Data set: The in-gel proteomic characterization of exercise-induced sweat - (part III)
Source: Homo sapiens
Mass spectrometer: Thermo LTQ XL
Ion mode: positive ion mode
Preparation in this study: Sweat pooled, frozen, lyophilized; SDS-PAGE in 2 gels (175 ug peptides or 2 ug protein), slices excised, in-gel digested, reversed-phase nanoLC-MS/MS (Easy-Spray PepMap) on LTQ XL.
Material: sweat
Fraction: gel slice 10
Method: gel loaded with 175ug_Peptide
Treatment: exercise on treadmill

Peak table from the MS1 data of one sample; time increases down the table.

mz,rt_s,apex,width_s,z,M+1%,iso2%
470.874,467,2.2e3,62,-,-,-
500.814,467,1.4e3,45,-,-,-
361.890,467,1.3e3,48,-,-,-
636.788,467,1.3e3,61,-,-,-
464.890,467,1.0e3,54,-,-,-
562.899,467,9.0e2,35,-,-,-
556.888,467,8.4e2,48,-,-,-
1098.756,467,7.7e2,48,-,-,-
654.806,467,7.3e2,54,-,-,-
584.822,467,7.2e2,45,-,-,-
468.911,467,6.6e2,97,-,-,-
724.824,467,6.2e2,48,-,-,-
558.877,467,5.8e2,65,-,-,-
379.917,467,5.3e2,54,-,-,-
450.875,467,4.9e2,56,-,-,-
480.863,467,3.8e2,38,-,-,-
566.889,476,3.6e3,62,1,12,48
859.781,476,2.9e3,62,-,-,-
665.808,476,2.7e3,62,-,-,-
469.866,476,2.4e3,62,-,-,-
497.865,476,1.6e3,68,-,-,-
730.806,476,1.5e3,62,-,-,-
358.877,476,1.2e3,233,-,-,-
713.793,476,1.1e3,48,-,-,-
680.862,476,9.8e2,38,-,-,-
452.864,476,9.0e2,38,-,-,-
700.840,476,8.6e2,48,-,-,-
380.884,476,7.3e2,54,-,-,-
577.899,476,7.0e2,54,-,-,-
937.756,476,6.4e2,53,-,-,-
578.883,476,6.4e2,52,-,-,-
765.752,476,5.6e2,48,-,-,-
582.856,476,5.3e2,38,-,-,-
749.809,476,4.8e2,38,-,-,-
696.848,486,9.6e3,62,-,-,-
625.785,486,4.2e3,62,-,-,-
826.806,486,3.6e3,62,1,21,-
706.804,486,3.3e3,62,-,-,-
461.850,486,1.2e3,48,-,-,-
354.930,486,1.1e3,45,-,-,-
